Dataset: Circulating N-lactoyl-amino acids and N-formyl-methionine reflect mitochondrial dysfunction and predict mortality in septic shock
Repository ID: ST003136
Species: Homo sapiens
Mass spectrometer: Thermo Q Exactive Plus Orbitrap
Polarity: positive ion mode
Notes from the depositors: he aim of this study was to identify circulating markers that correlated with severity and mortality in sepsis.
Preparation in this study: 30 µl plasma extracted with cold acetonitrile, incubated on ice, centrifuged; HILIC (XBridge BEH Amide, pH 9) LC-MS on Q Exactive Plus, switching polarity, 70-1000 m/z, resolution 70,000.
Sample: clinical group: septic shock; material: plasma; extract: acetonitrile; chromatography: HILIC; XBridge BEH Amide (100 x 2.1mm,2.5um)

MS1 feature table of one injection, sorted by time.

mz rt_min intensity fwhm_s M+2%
658.411 2.99 6.2e5 22 -
139.086 2.99 4.1e5 25 -
459.627 2.99 4.0e5 21 -
246.152 2.99 3.9e5 11 -
479.228 2.99 3.5e5 29 -
444.952 2.99 3.2e5 20 -
270.041 2.99 2.7e5 14 -
303.087 2.99 1.8e5 15 -
757.398 2.99 1.5e5 9 -
341.156 2.99 1.5e5 9 -
754.398 2.99 1.4e5 9 -
281.089 2.99 1.3e5 11 -
259.165 2.99 1.3e5 15 -
551.185 2.99 1.2e5 6 -
346.258 2.99 1.0e5 15 -
344.242 2.99 9.7e4 13 -
222.112 2.99 9.4e4 15 -
197.084 2.99 9.0e4 9 -
735.416 2.99 8.4e4 8 -
218.081 2.99 7.4e4 15 -
583.254 3.01 1.2e6 14 -
308.085 3.01 9.9e5 11 -
112.050 3.01 7.5e5 11 -
321.059 3.01 5.1e5 11 8
324.059 3.01 3.8e5 11 -
120.044 3.01 3.2e5 27 -
136.062 3.01 2.7e5 11 -
581.239 3.01 1.9e5 20 -
162.058 3.01 1.6e5 19 -
230.048 3.01 1.0e5 12 -
185.071 3.01 1.0e5 21 -
187.108 3.01 8.2e4 9 -
215.070 3.01 6.7e4 7 -
457.095 3.01 6.6e4 9 -
100.112 3.02 1.5e5 97 -
587.181 3.02 7.7e4 6 -
590.181 3.02 6.4e4 6 -
118.065 3.04 9.2e5 17 -
143.081 3.04 4.2e5 13 -
459.961 3.04 3.0e5 20 -
195.076 3.04 2.5e5 19 -
246.108 3.04 2.5e5 8 -
106.037 3.04 1.3e5 22 -
326.037 3.04 8.8e4 12 -
295.107 3.04 7.1e4 11 -
146.060 3.06 1.0e6 5 -
680.424 3.06 4.8e5 19 -
702.437 3.06 4.8e5 18 -
474.302 3.06 4.8e5 18 -
759.286 3.06 3.4e5 27 -
216.123 3.06 1.4e5 11 -
527.241 3.06 1.4e5 5 -
581.702 3.06 8.2e4 15 -
488.978 3.10 5.2e5 14 -
829.390 3.10 1.5e5 8 -
551.221 3.10 1.0e5 6 -
761.298 3.10 8.9e4 15 -
515.262 3.12 1.3e6 6 7
105.033 3.12 1.0e6 8 -
285.100 3.12 9.2e5 8 -
532.337 3.12 8.2e5 6 -
503.653 3.12 5.4e5 12 -
724.450 3.12 4.0e5 20 -
88.076 3.12 3.7e5 5 -
308.183 3.12 3.4e5 8 -
702.939 3.12 3.2e5 17 -
586.358 3.12 2.1e5 23 -
311.130 3.12 2.0e5 8 -
245.129 3.12 1.5e5 8 -
601.349 3.12 1.1e5 9 -
608.341 3.12 9.9e4 6 -
261.123 3.12 8.1e4 8 -
313.128 3.12 7.8e4 6 -
481.217 3.12 7.4e4 15 -
791.491 3.12 7.1e4 6 -
287.099 3.12 7.1e4 12 -
596.712 3.12 7.0e4 5 -
403.087 3.12 6.6e4 6 -
247.127 3.14 6.4e5 9 -
518.329 3.14 4.7e5 9 -
224.029 3.14 3.9e5 9 -
175.001 3.14 3.3e5 6 -
746.463 3.14 2.8e5 16 -
295.066 3.14 2.7e5 5 -
787.314 3.14 2.3e5 7 -
768.476 3.14 2.1e5 11 -
273.084 3.14 2.1e5 6 -
531.236 3.14 1.6e5 6 -
405.164 3.14 1.5e5 5 -
181.010 3.14 1.5e5 5 -
247.187 3.14 1.4e5 12 -
188.059 3.14 9.7e4 8 -
200.054 3.14 8.8e4 6 -
71.549 3.14 8.5e4 13 -
286.194 3.16 6.3e5 4 -
138.043 3.16 3.7e5 7 -
533.275 3.16 2.6e5 6 -
547.679 3.16 2.5e5 16 -
85.028 3.16 2.4e5 14 -
188.063 3.16 2.0e5 8 -
187.122 3.16 6.4e4 8 -
274.201 3.18 9.2e5 13 -
533.004 3.18 4.0e5 14 -
138.055 3.18 2.5e5 6 -
102.055 3.18 1.4e5 13 -
201.138 3.18 1.3e5 11 -
142.065 3.18 1.2e5 13 -
186.076 3.18 1.0e5 5 -
479.202 3.20 1.0e6 20 -
170.060 3.20 4.1e5 13 -
113.034 3.20 4.0e5 7 -
790.488 3.20 2.7e5 15 -
115.054 3.20 2.6e5 8 -
533.672 3.20 2.4e5 13 -
265.118 3.20 2.3e5 14 -
577.030 3.20 1.4e5 12 -
318.209 3.20 1.1e5 7 -
144.081 3.22 1.1e6 13 -
257.113 3.22 7.5e5 10 -
143.072 3.22 3.7e5 13 -
600.346 3.22 2.8e5 11 -
158.118 3.22 2.5e5 5 -
562.354 3.22 2.4e5 13 -
209.117 3.22 2.3e5 21 -
548.014 3.22 2.1e5 16 -
812.500 3.22 1.8e5 7 -
193.163 3.22 1.6e5 5 -
478.197 3.22 1.1e5 20 -
114.054 3.24 9.8e5 3 -
114.083 3.24 9.6e5 12 -
370.171 3.24 7.8e5 8 -
152.022 3.24 6.8e5 8 -
283.151 3.24 5.0e5 9 -
86.071 3.24 4.0e5 5 -
396.162 3.24 3.1e5 7 -
763.317 3.24 2.9e5 22 -
256.299 3.24 2.2e5 50 -
591.705 3.24 1.8e5 7 -
760.289 3.24 1.7e5 21 -
252.123 3.24 1.4e5 8 -
209.981 3.24 1.3e5 5 -
359.261 3.24 1.1e5 7 -
834.515 3.24 1.1e5 10 -
307.065 3.26 5.8e5 7 -
208.133 3.26 5.1e5 8 -
371.166 3.26 4.4e5 9 -
563.379 3.26 4.2e5 8 -
99.043 3.26 3.5e5 12 -
155.093 3.26 2.7e5 9 -
490.206 3.26 2.7e5 26 -
153.058 3.26 1.9e5 12 -
71.048 3.26 1.1e5 12 -
302.196 3.28 8.2e5 8 -
603.264 3.28 2.8e5 8 -
258.108 3.28 2.7e5 10 -
592.260 3.28 2.2e5 10 -
194.006 3.28 1.5e5 7 -
191.106 3.28 1.3e5 33 -
399.189 3.28 8.0e4 7 -
172.119 3.30 9.2e5 12 -
112.050 3.30 5.7e5 13 -
279.132 3.30 4.6e5 23 -
562.689 3.30 2.3e5 13 -
489.936 3.30 1.4e5 12 -
226.082 3.32 7.1e5 12 -
360.166 3.32 2.9e5 10 -
764.320 3.32 2.1e5 19 -
102.066 3.32 1.8e5 12 -
114.045 3.34 3.4e5 10 -
400.197 3.34 2.8e5 10 -
300.155 3.34 2.5e5 8 -
114.053 3.36 1.2e6 6 -
114.078 3.36 8.7e5 7 -
114.047 3.36 6.4e5 8 -
370.208 3.36 6.0e5 12 -
425.188 3.36 5.5e5 5 -
356.192 3.36 3.2e5 7 -
80.948 3.36 2.9e5 17 -
328.211 3.38 2.7e5 13 -
358.208 3.38 1.8e5 7 -
255.145 3.38 1.6e5 6 -
167.069 3.38 1.2e5 6 -
457.095 3.38 7.2e4 6 -
287.139 3.39 7.3e5 11 -
426.321 3.39 2.6e5 21 -
85.028 3.39 2.4e5 5 -
167.045 3.39 1.0e5 6 -
180.088 3.41 9.7e5 8 -
220.137 3.41 4.9e5 9 -
475.170 3.41 2.7e5 16 -
105.034 3.41 2.5e5 13 -
269.074 3.41 2.2e5 8 -
367.222 3.41 2.0e5 7 -
263.102 3.41 1.9e5 22 -
402.285 3.41 9.8e4 8 -
479.228 3.41 9.7e4 7 -
786.597 3.41 9.0e4 11 -
720.849 3.41 8.0e4 6 -
333.092 3.41 8.0e4 5 -
175.053 3.41 7.9e4 5 -
